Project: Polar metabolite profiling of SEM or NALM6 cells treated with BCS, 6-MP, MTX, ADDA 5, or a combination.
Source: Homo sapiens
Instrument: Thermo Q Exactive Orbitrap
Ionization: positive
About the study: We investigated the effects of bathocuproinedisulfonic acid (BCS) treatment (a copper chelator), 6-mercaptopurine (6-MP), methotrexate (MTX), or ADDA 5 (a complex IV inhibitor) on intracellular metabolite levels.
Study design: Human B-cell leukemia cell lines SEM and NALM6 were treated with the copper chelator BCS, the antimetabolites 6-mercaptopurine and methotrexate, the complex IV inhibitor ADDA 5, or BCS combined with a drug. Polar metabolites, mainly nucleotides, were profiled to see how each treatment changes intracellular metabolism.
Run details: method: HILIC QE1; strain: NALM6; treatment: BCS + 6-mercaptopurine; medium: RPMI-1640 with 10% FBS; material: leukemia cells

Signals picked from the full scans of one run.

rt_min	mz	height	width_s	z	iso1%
1.23	243.056	5.4e4	10	-	-
1.23	198.112	3.8e4	20	-	-
1.25	124.111	1.4e5	18	-	-
1.25	124.064	1.1e5	60	-	-
1.25	142.097	8.3e4	38	-	-
1.25	244.154	6.3e4	15	-	-
1.25	188.128	5.8e4	18	-	-
1.25	176.139	4.8e4	13	-	-
1.25	254.211	4.6e4	11	-	-
1.28	247.088	4.4e5	57	-	-
1.28	378.169	2.9e5	18	-	-
1.28	681.482	2.4e5	13	1	32
1.28	450.255	2.0e5	11	1	36
1.28	521.196	1.6e5	34	-	-
1.28	764.572	1.6e5	15	-	-
1.28	453.256	1.4e5	8	-	-
1.28	445.382	1.4e5	8	-	-
1.28	250.177	1.3e5	20	-	-
1.28	309.227	1.1e5	39	-	-
1.28	156.102	9.2e4	37	-	-
1.28	314.196	8.8e4	13	-	-
1.28	358.183	8.7e4	15	-	-
1.28	427.166	8.1e4	16	-	-
1.28	234.917	7.8e4	75	-	-
1.28	216.196	6.9e4	26	-	-
1.28	208.169	6.9e4	16	-	-
1.28	245.194	6.7e4	15	-	-
1.28	250.891	6.3e4	28	-	-
1.28	127.086	6.3e4	13	-	-
1.28	179.060	6.1e4	10	-	-
1.28	266.172	5.8e4	31	-	-
1.28	163.075	5.8e4	23	-	-
1.28	121.028	5.5e4	16	-	-
1.31	448.363	2.4e5	23	-	-
1.31	461.358	2.4e5	11	-	-
1.31	548.228	2.1e5	20	-	-
1.31	124.072	1.8e5	29	-	-
1.31	386.162	1.7e5	11	-	-
1.31	184.180	1.7e5	18	-	-
1.31	710.517	1.5e5	16	-	-
1.31	534.295	1.4e5	13	-	-
1.31	368.167	1.3e5	10	-	-
1.31	397.202	1.2e5	39	-	-
1.31	312.125	1.1e5	52	-	-
1.31	302.247	1.0e5	31	-	-
1.31	165.073	1.0e5	42	-	-
1.31	525.280	9.3e4	36	-	-
1.31	396.162	9.1e4	56	-	-
1.31	289.247	8.9e4	21	-	-
1.31	464.373	8.8e4	41	-	-
1.31	343.147	8.5e4	26	-	-
1.31	72.044	7.1e4	49	-	-
1.31	300.216	7.1e4	30	-	-
1.31	459.415	6.7e4	16	-	-
1.31	191.164	5.6e4	33	-	-
1.31	144.138	5.6e4	11	-	-
1.31	190.061	5.1e4	10	-	-
1.31	182.165	4.9e4	15	-	-
1.33	151.021	7.0e4	13	-	-
1.33	135.055	6.4e4	11	-	-
1.36	227.175	5.8e4	15	-	-
1.39	128.953	4.3e5	44	-	-
1.39	146.980	7.1e4	42	-	-
1.39	113.034	6.1e4	59	-	-
1.42	365.026	8.5e4	68	-	-
1.42	279.101	7.9e4	41	-	-
1.42	142.061	7.7e4	20	-	-
1.42	136.076	7.1e4	18	-	-
1.42	123.091	5.8e4	20	-	-
1.44	124.123	6.3e5	24	-	-
1.44	124.078	4.0e5	7	-	-
1.44	124.100	1.9e5	16	-	-
1.44	165.066	9.0e4	37	-	-
1.44	468.241	6.0e4	21	-	-
1.47	209.153	9.2e4	32	-	-
1.47	193.143	8.9e4	34	-	-
1.47	89.034	7.3e4	11	-	-
1.47	166.086	6.1e4	11	-	-
1.47	238.180	4.5e4	10	-	-
1.50	72.068	9.0e5	18	-	-
1.50	124.076	2.1e5	18	-	-
1.50	124.733	1.2e5	24	-	-
1.50	79.021	8.4e4	28	-	-
1.50	150.055	7.8e4	10	-	-
1.50	137.065	6.1e4	24	-	-
1.50	314.196	5.5e4	7	-	-
1.52	124.049	5.8e5	20	-	-
1.52	161.082	2.1e5	64	-	-
1.52	183.076	1.8e5	39	-	-
1.52	107.060	1.7e5	15	-	-
1.52	98.047	1.3e5	13	-	-
1.52	109.063	1.1e5	29	-	-
1.52	126.055	8.5e4	20	-	-
1.52	254.084	7.2e4	33	-	-
1.52	150.018	7.1e4	26	-	-
1.52	90.055	7.1e4	56	-	-
1.52	270.242	6.9e4	18	-	-
1.52	152.070	6.8e4	74	-	-
1.52	78.956	6.2e4	33	-	-
1.52	75.093	5.8e4	37	-	-
1.52	206.067	4.8e4	18	-	-
1.52	398.178	4.8e4	20	-	-
1.55	144.076	7.6e4	11	-	-
1.55	140.107	5.9e4	18	-	-
1.55	282.143	4.2e4	15	-	-
1.58	74.097	2.1e5	13	-	-
1.58	141.029	8.9e4	21	-	-
1.61	298.127	1.2e5	42	-	-
1.61	136.050	1.1e5	80	-	-
1.61	82.048	8.7e4	44	-	-
1.61	315.174	7.5e4	11	-	-
1.63	144.138	8.2e4	18	-	-
1.63	121.028	5.8e4	11	-	-
1.66	282.132	2.2e5	23	-	-
1.66	138.091	1.5e5	20	-	-
1.66	150.127	1.4e5	42	-	-
1.66	286.248	1.4e5	18	-	-
1.66	178.159	1.3e5	34	-	-
1.66	290.268	1.1e5	44	-	-
1.66	343.147	1.0e5	18	-	-
1.66	130.159	9.9e4	18	-	-
1.66	401.198	9.7e4	16	-	-
1.66	151.096	9.4e4	42	-	-
1.66	242.175	9.0e4	28	-	-
1.66	313.143	9.0e4	66	-	-
1.66	270.115	9.0e4	31	-	-
1.66	158.117	8.4e4	80	-	-
1.66	551.170	8.3e4	11	-	-
1.66	127.086	8.2e4	8	-	-
1.66	210.196	6.4e4	39	-	-
1.66	192.138	6.1e4	16	-	-
1.66	468.241	6.0e4	8	-	-
1.66	449.366	6.0e4	16	-	-
1.66	202.143	5.1e4	21	-	-
1.69	518.256	4.7e5	11	1	31
1.69	328.109	4.5e5	66	-	-
1.69	506.256	4.2e5	28	1	32
1.69	533.293	4.1e5	7	-	-
1.69	737.545	3.7e5	11	-	-
1.69	444.379	3.4e5	42	-	-
1.69	438.220	3.4e5	26	1	29
1.69	435.219	3.3e5	26	-	-
1.69	178.122	2.5e5	70	-	-
1.69	251.185	2.0e5	21	-	-
1.69	120.065	2.0e5	27	-	-
1.69	239.148	1.9e5	29	-	-
1.69	212.212	1.7e5	47	-	-
1.69	410.374	1.7e5	26	-	-
1.69	412.389	1.6e5	23	-	-
1.69	512.285	1.6e5	15	-	-
1.69	452.246	1.5e5	42	-	-
1.69	538.194	1.3e5	21	-	-
1.69	260.185	1.1e5	39	-	-
1.69	385.203	1.1e5	20	-	-
1.69	353.324	1.0e5	15	-	-
1.69	328.175	8.9e4	42	-	-
1.69	314.341	7.6e4	13	-	-
1.69	160.133	7.4e4	18	-	-
1.69	88.112	7.2e4	53	-	-
1.69	237.169	7.2e4	34	-	-
1.69	200.128	6.2e4	33	-	-
1.69	215.139	5.8e4	39	-	-
1.69	157.061	5.2e4	11	-	-
1.71	399.394	6.9e4	34	-	-
1.71	123.040	5.8e4	16	-	-
1.74	73.076	1.4e5	19	-	-
1.74	154.080	1.1e5	13	-	-
1.77	252.105	8.9e4	26	-	-
1.77	358.183	6.6e4	13	-	-
1.77	180.065	4.6e4	13	-	-
1.80	75.055	6.7e5	35	-	-
1.80	537.191	4.1e5	10	-	-
1.80	370.167	1.8e5	21	-	-
1.80	428.384	1.7e5	8	-	-
1.80	503.230	1.4e5	16	-	-
1.80	329.112	1.1e5	36	-	-
1.80	213.098	7.6e4	29	-	-
1.82	886.554	2.7e5	10	-	-
1.82	884.543	2.2e5	10	-	-
1.82	415.389	1.0e5	8	-	-
1.82	396.162	9.6e4	23	-	-
1.82	248.091	9.1e4	46	-	-
1.82	289.248	8.6e4	19	-	-
1.82	421.128	8.4e4	23	-	-
1.82	142.123	7.2e4	54	-	-
1.82	128.082	5.1e4	10	-	-
1.85	339.289	3.9e5	14	-	-
1.85	860.541	2.0e5	11	-	-
1.85	104.070	1.0e5	44	-	-
1.85	387.289	8.0e4	6	-	-
1.90	120.044	2.6e5	99	-	-
1.90	142.097	2.1e5	6	-	-
1.93	946.400	2.2e5	8	-	-
1.96	902.392	9.1e5	8	1	59
1.96	838.558	8.7e5	14	1	55
1.96	820.618	8.6e5	10	1	74
1.96	918.369	8.1e5	8	1	72
1.96	814.559	8.1e5	16	1	73
1.96	788.545	7.2e5	8	1	33
1.96	902.574	7.1e5	14	1	71
1.96	654.331	7.0e5	8	1	42
1.96	764.557	6.6e5	18	1	57
1.96	840.572	6.1e5	18	1	47
1.96	822.634	5.7e5	14	1	53
1.96	89.842	5.7e5	16	-	-
1.96	742.535	5.6e5	10	1	39
1.96	674.287	5.5e5	11	-	-
1.96	663.453	5.5e5	27	-	-
1.96	798.596	5.4e5	16	1	51
1.96	778.572	5.4e5	10	-	-
1.96	901.343	4.8e5	8	-	-
1.96	536.503	4.7e5	16	-	-
1.96	862.627	4.5e5	13	-	-
1.96	762.528	4.4e5	16	-	-
1.96	695.358	4.3e5	8	-	-
1.96	468.974	4.2e5	14	-	-
1.96	89.840	4.1e5	16	-	-
1.96	764.522	4.0e5	18	-	-
1.96	730.572	4.0e5	14	-	-
1.96	909.544	4.0e5	14	1	49
1.96	885.366	3.9e5	8	-	-
1.96	860.614	3.9e5	18	-	-
1.96	740.557	3.8e5	16	-	-
1.96	738.542	3.6e5	10	-	-
1.96	800.613	3.6e5	18	-	-
1.96	625.518	3.4e5	16	-	-
1.96	876.558	3.3e5	13	-	-
1.96	776.552	3.3e5	19	-	-
1.96	682.362	3.1e5	8	-	-
1.96	577.518	2.8e5	13	-	-
1.96	892.975	2.6e5	8	-	-
1.96	90.176	2.6e5	13	-	-
1.96	603.533	2.3e5	10	-	-
1.96	85.173	2.2e5	8	-	-
1.96	882.600	1.9e5	10	-	-
1.96	85.393	1.9e5	6	-	-
1.96	599.502	1.8e5	10	-	-
1.96	448.233	1.6e5	10	-	-
1.98	870.995	9.7e5	10	1	37
1.98	830.568	9.2e5	16	1	54
1.98	772.619	8.6e5	18	1	60
1.98	84.620	8.3e5	16	-	-
1.98	740.521	8.3e5	18	1	59
1.98	538.519	8.2e5	18	1	35
1.98	466.175	8.1e5	10	-	-
1.98	813.681	7.6e5	24	-	-
1.98	856.583	7.5e5	10	1	49
1.98	86.951	7.4e5	16	-	-
1.98	87.399	7.2e5	16	-	-
1.98	780.588	6.7e5	18	1	69
1.98	854.568	6.6e5	10	1	50
1.98	81.394	6.5e5	16	-	-
1.98	84.619	6.2e5	16	-	-
1.98	90.066	6.0e5	16	-	-
1.98	754.536	5.5e5	18	1	50
1.98	86.950	5.4e5	16	-	-
1.98	742.573	5.1e5	18	1	66
1.98	858.598	5.1e5	16	1	68
1.98	87.398	5.0e5	19	-	-
1.98	811.666	4.7e5	14	-	-
1.98	81.393	4.5e5	19	-	-
1.98	690.540	4.0e5	14	-	-
1.98	449.148	4.0e5	8	-	-
1.98	84.285	4.0e5	14	-	-
1.98	466.091	3.6e5	11	-	-
1.98	87.063	3.5e5	16	-	-
1.98	802.594	3.5e5	13	-	-
1.98	90.064	3.4e5	14	-	-
1.98	822.598	3.3e5	13	-	-
1.98	716.521	3.3e5	11	-	-
1.98	87.623	3.2e5	16	-	-
1.98	87.511	3.2e5	18	-	-
1.98	84.283	3.2e5	14	-	-
1.98	90.178	3.0e5	14	-	-
1.98	85.174	2.9e5	10	-	-
1.98	702.539	2.9e5	13	-	-
1.98	87.061	2.6e5	14	-	-
1.98	89.954	2.6e5	10	-	-
1.98	87.175	2.5e5	10	-	-
1.98	87.509	2.4e5	13	-	-
1.98	362.157	2.4e5	18	-	-
1.98	478.964	2.3e5	8	-	-
1.98	700.571	2.3e5	8	-	-
1.98	85.394	2.2e5	8	-	-
1.98	120.102	2.1e5	13	-	-
1.98	89.952	2.0e5	6	-	-
1.98	684.201	2.0e5	6	-	-
2.01	720.551	6.4e5	16	-	-
2.01	453.368	5.6e5	11	-	-
2.01	342.191	5.1e5	8	-	-
2.01	255.122	5.1e5	8	-	-
2.01	804.552	5.1e5	16	1	52
2.01	692.557	4.6e5	14	-	-
2.01	295.190	4.2e5	10	-	-
2.01	413.229	4.1e5	11	-	-
2.01	115.075	3.8e5	18	-	-
2.01	78.174	3.8e5	14	-	-
2.01	732.584	3.7e5	13	-	-
2.01	369.238	3.4e5	8	-	-
2.01	520.508	3.0e5	21	-	-
2.01	78.173	2.3e5	11	-	-
2.01	436.342	1.3e5	18	-	-
2.04	392.253	7.0e5	13	-	-
2.04	502.040	6.9e5	13	-	-
2.04	675.542	6.4e5	16	-	-
2.04	818.637	5.9e5	16	1	34
2.04	237.112	5.8e5	8	-	-
2.04	680.479	5.4e5	26	-	-
2.04	209.117	5.3e5	8	-	-
2.04	357.214	5.2e5	6	-	-
2.04	704.521	4.7e5	16	-	-
2.04	269.211	4.4e5	10	-	-
2.04	530.288	4.4e5	13	-	-
2.04	354.336	4.0e5	13	-	-
2.04	221.117	4.0e5	8	-	-
2.04	680.521	3.6e5	13	-	-
2.04	293.174	3.4e5	8	-	-
2.04	450.307	3.2e5	6	-	-
2.04	306.125	2.9e5	8	-	-
2.04	487.098	2.9e5	6	-	-
2.04	312.100	2.8e5	11	-	-
2.04	81.506	2.7e5	14	-	-
2.04	501.114	2.4e5	10	-	-
2.04	785.650	2.3e5	11	-	-
2.04	522.251	2.0e5	24	-	-
2.06	87.092	4.7e5	35	-	-
2.06	99.055	4.5e5	10	-	-
2.06	103.086	3.9e5	30	-	-
2.09	380.191	8.4e5	8	-	-
2.09	275.112	8.0e5	10	-	-
2.09	327.007	7.8e5	11	-	-
2.09	272.221	4.7e5	13	-	-
2.09	312.325	4.6e5	13	-	-
2.09	254.211	4.4e5	13	-	-
2.09	378.987	4.3e5	6	-	-
2.09	336.325	4.3e5	22	-	-
2.09	721.555	3.4e5	14	-	-
2.09	814.685	3.2e5	21	-	-
2.09	415.245	3.1e5	10	-	-
2.09	445.245	2.9e5	8	-	-
2.09	267.195	2.9e5	8	-	-
2.09	251.200	2.7e5	10	-	-
2.09	276.195	2.6e5	19	-	-
2.09	528.307	2.6e5	10	-	-
2.09	305.268	2.6e5	6	-	-
2.09	706.586	2.6e5	10	-	-
2.09	350.157	2.3e5	52	-	-
2.09	286.097	2.1e5	22	-	-
2.09	193.122	2.0e5	14	-	-
2.12	343.187	9.3e5	11	-	-
2.12	393.158	8.7e5	8	-	-
2.12	386.020	8.3e5	10	-	-
2.12	118.065	7.7e5	16	-	-
2.12	429.086	6.4e5	10	-	-
2.12	114.037	6.1e5	8	-	-
2.12	393.122	5.7e5	10	-	-
2.12	568.339	5.2e5	10	-	-
2.12	277.200	4.7e5	10	-	-
2.12	332.069	4.5e5	8	-	-
2.12	384.295	4.3e5	6	-	-
2.12	387.192	4.2e5	11	-	-
2.12	532.084	4.1e5	10	-	-
2.12	376.095	4.0e5	10	-	-
2.12	664.456	3.9e5	19	-	-
2.12	473.083	3.6e5	10	-	-
2.12	291.252	3.5e5	10	-	-
2.12	294.227	3.5e5	6	-	-
2.12	570.355	3.5e5	6	-	-
2.12	368.263	3.4e5	6	-	-
2.12	255.159	3.3e5	6	-	-
2.12	526.292	3.2e5	10	-	-
2.12	223.169	2.6e5	8	-	-
2.12	237.184	2.4e5	10	-	-
2.14	266.172	9.3e5	8	-	-
2.14	293.195	8.1e5	8	-	-
2.14	312.114	7.1e5	73	-	-
2.14	250.062	6.5e5	8	-	-
2.14	356.014	5.6e5	8	-	-
2.14	485.358	5.6e5	10	-	-
2.14	546.355	5.2e5	11	-	-
2.14	400.341	5.2e5	11	-	-
2.14	689.558	5.1e5	14	-	-
2.14	352.320	5.0e5	22	-	-
2.14	208.169	4.8e5	10	-	-
2.14	163.148	4.6e5	8	-	-
2.14	195.138	4.1e5	11	-	-
2.14	373.061	4.1e5	13	-	-
2.14	461.206	4.0e5	21	-	-
2.14	279.180	3.9e5	6	-	-
2.14	572.334	3.8e5	10	-	-
2.14	288.253	3.4e5	6	-	-
2.14	310.222	3.3e5	6	-	-
2.14	203.062	3.2e5	58	-	-
2.14	225.196	2.9e5	8	-	-
2.14	101.059	2.9e5	6	-	-
2.14	112.075	2.8e5	21	-	-
2.14	378.169	2.8e5	18	-	-
2.14	428.101	2.7e5	6	-	-
2.14	401.342	2.5e5	14	-	-
2.14	374.362	2.3e5	14	-	-
